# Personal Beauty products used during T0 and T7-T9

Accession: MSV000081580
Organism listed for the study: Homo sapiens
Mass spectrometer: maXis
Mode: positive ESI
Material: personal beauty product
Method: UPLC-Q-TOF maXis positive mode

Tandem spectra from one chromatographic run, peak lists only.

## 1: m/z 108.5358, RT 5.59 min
strong (>30%): 98.5118
medium (5-30%): 87.0067 86.5034 97.5150 89.5021

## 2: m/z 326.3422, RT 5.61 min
strong (>30%): 326.3431
weak (<5%): 285.9796 239.1225 170.0322 278.9334 285.2704 136.9606 275.1514 289.8994 257.1445

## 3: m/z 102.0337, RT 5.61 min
strong (>30%): 88.0229 79.0177
medium (5-30%): 97.0286 84.9609 89.0269
weak (<5%): 90.9107

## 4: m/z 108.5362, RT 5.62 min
strong (>30%): 87.0015 98.0120 97.0109 98.9867

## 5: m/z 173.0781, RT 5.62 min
strong (>30%): 173.0768 119.9779 149.9386 137.0653

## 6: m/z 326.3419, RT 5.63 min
strong (>30%): 326.3439
medium (5-30%): 137.0629 201.0793 95.0219 157.0885 308.2036 175.1325 324.3237 285.2773 247.0944

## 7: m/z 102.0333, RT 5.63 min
strong (>30%): 88.0234 97.0290 91.0263 79.0186 84.9627
medium (5-30%): 88.1213
weak (<5%): 94.1172

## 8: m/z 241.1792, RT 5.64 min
strong (>30%): 109.0983 201.1864 147.9684 80.9487 183.1759 160.9466 129.0448

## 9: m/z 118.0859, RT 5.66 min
strong (>30%): 118.0851
medium (5-30%): 117.9203 118.0304

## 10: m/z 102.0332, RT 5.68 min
strong (>30%): 97.0278 88.0233 79.0161
medium (5-30%): 89.0194 84.9554 88.0616

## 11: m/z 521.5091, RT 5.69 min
strong (>30%): 507.5057 498.4926 501.1114 461.1639 485.2626 134.9902 251.9682 447.3684 473.0868 359.2456

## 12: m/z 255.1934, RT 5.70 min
strong (>30%): 255.1935 88.0504 133.0844 178.0729 113.0285 236.9325 149.0125 152.9846 215.1267 183.0360

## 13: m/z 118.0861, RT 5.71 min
strong (>30%): 118.0853
medium (5-30%): 99.9503

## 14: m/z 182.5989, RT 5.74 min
strong (>30%): 159.9662 97.9671 105.0378 113.9688 171.0498 171.0316 167.0426 160.9749
medium (5-30%): 131.9698 130.9965

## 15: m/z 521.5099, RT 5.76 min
strong (>30%): 507.4998 434.7807 129.0493 339.2233 321.9294 125.0274 379.9194 469.0955 484.1814 232.9257

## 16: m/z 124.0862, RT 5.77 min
strong (>30%): 124.0870 100.0298 83.0224 88.0206 82.0219
weak (<5%): 117.8858

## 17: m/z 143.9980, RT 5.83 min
strong (>30%): 111.0389 91.0225 125.9903 84.9609

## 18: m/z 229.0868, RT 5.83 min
strong (>30%): 151.0405 229.0891 152.0418 109.1045 159.0055 93.0690 153.0387
medium (5-30%): 158.9604 193.1807 154.0166

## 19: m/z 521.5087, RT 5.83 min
strong (>30%): 507.4921 359.9996 451.4859 509.5172 267.1673 453.9519 516.5189 512.0017 481.1592 473.0565

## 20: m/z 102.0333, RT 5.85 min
strong (>30%): 97.0265 88.0251 79.0173
medium (5-30%): 88.9706

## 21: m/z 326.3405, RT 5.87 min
strong (>30%): 326.3429
medium (5-30%): 259.1280 268.2765 156.0786 137.1677 190.0162 103.0729 206.8884 285.2674 307.9421

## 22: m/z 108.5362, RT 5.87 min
strong (>30%): 98.5118 90.9448
medium (5-30%): 88.8020

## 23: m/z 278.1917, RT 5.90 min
strong (>30%): 149.0259 192.0880 199.2034 206.1142 261.0516 262.0547
medium (5-30%): 263.1081 278.1935

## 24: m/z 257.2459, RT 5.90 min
strong (>30%): 183.1813 97.9924 188.1082 257.2422 187.1089 234.0588 229.1998 240.0579

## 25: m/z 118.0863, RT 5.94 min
strong (>30%): 118.0864
medium (5-30%): 92.7183

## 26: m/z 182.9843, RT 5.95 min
strong (>30%): 159.9704 141.9569 99.1172 125.9849 120.8504 124.0290 80.9468 172.0939 177.9746
medium (5-30%): 89.9389

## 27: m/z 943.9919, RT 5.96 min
strong (>30%): 943.9864
medium (5-30%): 389.0130 694.7640 827.8094 840.6539 125.0295 593.0060 357.7773 714.0375 449.7216

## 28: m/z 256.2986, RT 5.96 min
strong (>30%): 256.3002
medium (5-30%): 203.1536 80.9451 155.1708 125.0318 98.9847 101.0623 254.2769 220.0206 222.9971

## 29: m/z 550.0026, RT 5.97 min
strong (>30%): 526.9819 441.9896 548.4290 115.9554 443.1732 491.1481 82.9480 536.9992 355.2886 433.9413

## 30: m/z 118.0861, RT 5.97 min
strong (>30%): 118.0869
medium (5-30%): 93.5279

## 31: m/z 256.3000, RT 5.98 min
strong (>30%): 256.2986
medium (5-30%): 240.2426 235.0055 97.1009 125.0918 220.0236 229.1896 120.9860 250.8806 162.1088

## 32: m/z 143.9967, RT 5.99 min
strong (>30%): 102.0360 143.9949 125.9627 97.0245 103.0486 84.9572
medium (5-30%): 109.0298

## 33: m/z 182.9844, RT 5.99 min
strong (>30%): 159.9694 79.0249 125.0340 113.9614 97.9667 171.1174 141.9608 164.0432 142.9480 89.9389

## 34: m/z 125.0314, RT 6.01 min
strong (>30%): 125.0318 84.9608 104.0317

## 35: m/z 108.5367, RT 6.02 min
strong (>30%): 98.5115
medium (5-30%): 89.9616 100.0020 101.5065

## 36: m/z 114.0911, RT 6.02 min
strong (>30%): 114.0907
medium (5-30%): 113.9689 112.8447

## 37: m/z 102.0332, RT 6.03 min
strong (>30%): 88.0224 97.0276 79.0168
medium (5-30%): 92.0896

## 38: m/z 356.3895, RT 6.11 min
strong (>30%): 356.3861
medium (5-30%): 127.1504 333.2417 213.1371 154.0932 201.9034 188.0074 136.0705 327.1907 297.1815

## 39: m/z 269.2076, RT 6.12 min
strong (>30%): 269.2050 235.1643
medium (5-30%): 178.0890 229.2090 80.9452 160.9215 247.0884 211.2086 195.1365 172.9507

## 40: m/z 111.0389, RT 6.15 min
strong (>30%): 87.0025 111.0384 97.0226 100.0100 99.0144 96.0090 97.0070 91.0255 100.0477

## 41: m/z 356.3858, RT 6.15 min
strong (>30%): 356.3883
medium (5-30%): 227.1308 339.2197 226.9751 354.3640 175.0326 354.3229 322.9969 80.9452 288.9153

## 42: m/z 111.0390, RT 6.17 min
strong (>30%): 99.0125 88.0221
medium (5-30%): 97.0289 109.0359 87.0051 96.0082 97.0049

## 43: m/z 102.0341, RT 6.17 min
strong (>30%): 88.0218 97.0298
medium (5-30%): 100.0277 79.0143

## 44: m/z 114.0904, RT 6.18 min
strong (>30%): 114.0933 96.0771 104.0154 83.0349
medium (5-30%): 90.9428
weak (<5%): 94.9037

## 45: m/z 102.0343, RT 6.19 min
strong (>30%): 88.0231 79.0173 97.0285
medium (5-30%): 100.0855 100.0338

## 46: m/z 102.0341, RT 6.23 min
strong (>30%): 88.0216 97.0278 100.0359 79.0160

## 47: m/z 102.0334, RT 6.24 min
strong (>30%): 88.0232 97.0271
medium (5-30%): 90.1276 79.0215 97.1147

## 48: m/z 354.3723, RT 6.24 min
strong (>30%): 354.3709
medium (5-30%): 192.9294 307.8863 224.7940 312.9404 187.0192 217.1610 329.1426 221.1398 324.9077

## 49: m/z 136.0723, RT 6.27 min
strong (>30%): 136.0717 135.9967

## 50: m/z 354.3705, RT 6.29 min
strong (>30%): 354.3716
medium (5-30%): 151.0629 117.0735 228.1296 226.9362 344.1401 213.1399 331.2160 332.3023 133.0868

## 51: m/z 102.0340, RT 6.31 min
strong (>30%): 88.0219 97.0300 79.0162
medium (5-30%): 97.0539 100.0676

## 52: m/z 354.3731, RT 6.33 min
strong (>30%): 354.3713
medium (5-30%): 226.9032 254.1344 312.3217 288.9187 295.2346 213.1312 317.9221 82.0237 297.1779

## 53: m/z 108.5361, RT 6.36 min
strong (>30%): 98.5102 87.0034 86.5053 90.9486
medium (5-30%): 98.5304 86.1543

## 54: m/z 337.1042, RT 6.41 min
strong (>30%): 337.1016 216.9471 247.0976 82.9445 233.1017 293.9005 319.2741
medium (5-30%): 224.9877 313.8871 143.9934

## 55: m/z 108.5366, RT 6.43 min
strong (>30%): 98.5110 97.5186
medium (5-30%): 89.5077 87.0015 90.9477

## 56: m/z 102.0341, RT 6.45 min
strong (>30%): 88.0232 79.0176 97.0271
medium (5-30%): 84.9683 100.0358

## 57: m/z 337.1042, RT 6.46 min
strong (>30%): 337.1053 295.1672 189.0036 296.1576 313.1808
medium (5-30%): 197.0517 167.0847 335.1969 268.8662 235.9392

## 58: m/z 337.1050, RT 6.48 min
strong (>30%): 295.1655 296.1678 337.1035
medium (5-30%): 201.0286 317.1499 335.1422 87.0516 89.0569 260.9552 214.2471

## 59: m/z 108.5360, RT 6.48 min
strong (>30%): 98.5125 98.0147 89.5059 87.0052 90.9448
medium (5-30%): 97.5147

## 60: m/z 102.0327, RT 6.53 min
strong (>30%): 97.0312 88.0214 79.0126

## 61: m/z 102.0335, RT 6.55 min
strong (>30%): 99.5301 88.0250 90.5255
medium (5-30%): 97.0285

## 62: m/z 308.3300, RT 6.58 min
strong (>30%): 308.3293
medium (5-30%): 132.9858 191.0397 93.0306 267.1575 250.8995 192.0164 239.1101

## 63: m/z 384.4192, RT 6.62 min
strong (>30%): 384.4216
medium (5-30%): 227.1217 211.0091 85.1002 331.2267 222.8517 140.0723 382.4034 299.1069 168.0368

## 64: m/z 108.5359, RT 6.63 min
strong (>30%): 98.5110 89.9616 92.2576

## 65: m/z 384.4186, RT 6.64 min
strong (>30%): 384.4198
medium (5-30%): 206.9368 286.9282 309.1745 293.2633 140.0770 125.0318 231.1540 341.2289 382.4381

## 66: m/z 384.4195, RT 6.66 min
strong (>30%): 384.4220
medium (5-30%): 265.0591 337.7382 258.9582 187.9963 382.4265 357.2337 304.2724 234.0556
weak (<5%): 280.0632

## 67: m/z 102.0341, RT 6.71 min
strong (>30%): 88.0234 100.0319 97.0305 84.9572
medium (5-30%): 79.0188 85.8980

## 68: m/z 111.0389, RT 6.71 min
strong (>30%): 99.0118 88.0243 96.0090 74.9282 79.0201 88.0020 97.0226
medium (5-30%): 98.8997 100.1233 98.9313

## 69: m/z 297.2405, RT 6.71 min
strong (>30%): 297.2391 258.2007 109.1087 277.9879 279.9470 243.1014 275.1645 262.0965 257.2592 163.0492

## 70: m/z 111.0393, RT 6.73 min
strong (>30%): 87.0044 88.0230 96.0091 99.0172 100.0139 97.0265 111.0372 100.0556
medium (5-30%): 98.1085 100.9945

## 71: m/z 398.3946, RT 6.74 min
strong (>30%): 97.0627 336.2202 346.0456 309.0104 321.2628 321.3122 398.3976 331.2123 111.0778 322.3188

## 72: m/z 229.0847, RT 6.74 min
strong (>30%): 229.0886 208.0853 105.0317
medium (5-30%): 151.0376 85.1038 209.9189 187.9855 177.0160
weak (<5%): 220.9388

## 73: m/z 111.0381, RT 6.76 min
strong (>30%): 99.0119 88.0244 109.0195 97.0070 96.0051 107.0215 97.0246 82.8830 87.0052
medium (5-30%): 82.8956

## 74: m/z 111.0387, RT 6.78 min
strong (>30%): 88.0212 87.0007 79.0157 99.0123 102.0361 111.0394 96.0071 100.0159 97.0254 100.0577

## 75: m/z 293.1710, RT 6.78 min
strong (>30%): 203.1058 269.9137 114.0921 160.1281 90.9752 277.9649 252.9444 176.9738 247.1259 99.0461

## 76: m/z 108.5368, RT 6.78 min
strong (>30%): 98.5129 87.0034 98.0121 97.5168

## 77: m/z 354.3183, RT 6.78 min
strong (>30%): 349.3116 131.0990 331.2162 100.0637 331.3044 345.8758 155.0621 267.0927 313.2026 313.2923

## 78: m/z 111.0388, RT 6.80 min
strong (>30%): 88.0254 97.0276 87.0046 98.0318 79.0170 91.9581 99.0137 98.0081 89.0007
medium (5-30%): 99.9762

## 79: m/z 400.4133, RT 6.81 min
strong (>30%): 400.4124 228.0786 340.3632 135.1104 322.3276
medium (5-30%): 300.0913 296.3263 98.0672 398.3965 354.3567

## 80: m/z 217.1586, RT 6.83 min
strong (>30%): 129.0694 217.1609 103.0629
medium (5-30%): 81.0347 105.0695 147.0798 91.0568 148.0819 130.0822 143.0845

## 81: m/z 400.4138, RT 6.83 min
strong (>30%): 400.4150 157.0938 256.2561
medium (5-30%): 336.8735 239.2396 296.3276 319.0791 97.0658 201.1190 269.0197

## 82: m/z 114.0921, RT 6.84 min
strong (>30%): 114.0911
medium (5-30%): 97.0619

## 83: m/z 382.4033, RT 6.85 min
strong (>30%): 382.4039
medium (5-30%): 176.1207 340.2350 380.3849 132.9906 217.1641 278.9204 324.3240 167.0514 151.0142

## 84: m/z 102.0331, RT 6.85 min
strong (>30%): 88.0214 97.0298 99.5315 90.5226

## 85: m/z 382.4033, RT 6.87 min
strong (>30%): 382.4041
medium (5-30%): 367.2644 143.0146 350.2372 115.0752 324.9757
weak (<5%): 296.3321 343.2151 306.2316 365.3073

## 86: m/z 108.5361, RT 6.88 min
strong (>30%): 98.5130
medium (5-30%): 89.9522 87.0033

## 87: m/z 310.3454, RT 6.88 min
strong (>30%): 310.3478
medium (5-30%): 291.2380 170.0555 115.0773 269.8679 113.8586 295.0706 253.8493 255.1147 219.8675

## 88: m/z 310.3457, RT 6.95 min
strong (>30%): 120.9861 85.0965 125.0897 220.1358 247.0008 249.1488 246.0270 293.2091 308.3504 270.2240

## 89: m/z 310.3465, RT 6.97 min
strong (>30%): 310.3502
medium (5-30%): 226.9990 213.1138 237.1132 163.0594

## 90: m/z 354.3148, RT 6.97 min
strong (>30%): 354.3127 329.9762 256.2972 296.3150 80.9434 201.1329 314.3028 331.3008 220.9329 319.1107

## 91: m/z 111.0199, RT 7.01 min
strong (>30%): 87.0042 79.0179 99.0130

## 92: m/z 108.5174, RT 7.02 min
strong (>30%): 87.0015 106.9721 90.9451 98.0120 91.9180

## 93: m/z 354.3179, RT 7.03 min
strong (>30%): 331.3065 348.1901 321.0597 90.9770 305.8211 299.1929 107.9613 271.0971 190.9408 290.8411

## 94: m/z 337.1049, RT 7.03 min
strong (>30%): 337.1057 319.2802
medium (5-30%): 210.9600 236.0459 268.9704 226.2149 281.1490 257.2464 203.9507 314.9021

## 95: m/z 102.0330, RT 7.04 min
strong (>30%): 88.0235 99.5326 81.5221 90.5244
medium (5-30%): 89.5604 94.5439

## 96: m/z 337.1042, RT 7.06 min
strong (>30%): 337.1051 159.0807 133.0845 151.0996 252.9474 114.9792 188.0592 254.2676 331.2160
medium (5-30%): 321.3127

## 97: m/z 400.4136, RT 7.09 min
strong (>30%): 400.4136 398.4036 228.9772
medium (5-30%): 112.9905 345.1292 335.2260 211.1218 377.8996 232.0861 376.0084

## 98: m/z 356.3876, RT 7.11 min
strong (>30%): 356.3885
medium (5-30%): 267.1578 159.1009 117.0736 90.9790 349.3079 301.8814 177.1802 222.1048 333.3107

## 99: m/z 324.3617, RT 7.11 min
strong (>30%): 324.3641
medium (5-30%): 244.1784 240.1320 309.3603 204.8861 235.0942 318.9228 107.9635 282.1134 233.1899

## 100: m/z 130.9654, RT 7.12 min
strong (>30%): 111.0192 98.0095 120.0434 120.0242 109.0154 116.9725
medium (5-30%): 126.9555

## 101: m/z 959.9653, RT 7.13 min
strong (>30%): 959.9796 218.9253 303.0188 714.0225 825.9813 648.7548 422.7531 158.9605 164.0816 485.2935

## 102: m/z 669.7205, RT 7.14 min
strong (>30%): 312.3628
medium (5-30%): 313.3651 513.1722 278.8971 425.0288 315.3118 632.7427 599.1417 613.7943 667.5736

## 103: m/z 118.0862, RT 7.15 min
strong (>30%): 118.0864 118.0024

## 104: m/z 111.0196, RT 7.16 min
strong (>30%): 97.0285 96.0106 111.0192 99.0120 102.0321 105.0135 88.0748

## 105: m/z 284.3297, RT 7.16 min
strong (>30%): 284.3327 191.1772 101.0605 266.2584 241.9591 193.0951 269.2478
medium (5-30%): 247.2446 120.9358 267.2909

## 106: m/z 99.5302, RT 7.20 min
strong (>30%): 90.5244 99.5274 91.0263

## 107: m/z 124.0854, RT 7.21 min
strong (>30%): 124.0851 111.8523

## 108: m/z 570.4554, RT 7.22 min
strong (>30%): 570.4601 89.0578 553.4373 133.0870
medium (5-30%): 243.0517 177.1111 527.9890 315.2868 222.1489 319.1674

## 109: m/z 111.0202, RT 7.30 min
strong (>30%): 87.0042 99.0113 97.0266 108.0316 98.0180 90.0031 96.0070 109.0423 97.0089
medium (5-30%): 100.0120

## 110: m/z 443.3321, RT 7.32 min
strong (>30%): 443.3279
medium (5-30%): 222.9617 391.8652 297.1026 380.8307 250.8965 439.2025 441.3048 315.2198 258.9520

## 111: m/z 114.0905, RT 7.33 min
strong (>30%): 114.0916 100.9545

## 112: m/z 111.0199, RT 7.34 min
strong (>30%): 79.0190 109.0194 106.0345 99.0137 90.0050 87.0033 98.0160 105.0134 88.0032
medium (5-30%): 98.9768

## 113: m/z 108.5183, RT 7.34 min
strong (>30%): 98.5131 97.5155 98.0140
medium (5-30%): 76.0873 77.9980 85.6770 76.1567

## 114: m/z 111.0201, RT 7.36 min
strong (>30%): 99.0135 88.0228 96.0226 97.0087 109.0215 100.0338 87.0052 92.9406 97.0285 109.0360

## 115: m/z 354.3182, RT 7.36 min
strong (>30%): 350.3116 220.1034 230.8460 109.1004 125.0319 268.2993 321.3199 220.9388 338.3368 315.0469

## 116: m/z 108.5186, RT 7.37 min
strong (>30%): 98.5126 88.0206 81.0686
medium (5-30%): 100.5036

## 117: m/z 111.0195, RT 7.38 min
strong (>30%): 97.0203 88.0221 99.0223 87.0036 106.0138 111.0191 95.9739 105.1031
medium (5-30%): 100.0517

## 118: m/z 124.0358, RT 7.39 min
strong (>30%): 97.0305 100.0309 90.0182 82.0255
medium (5-30%): 94.0266
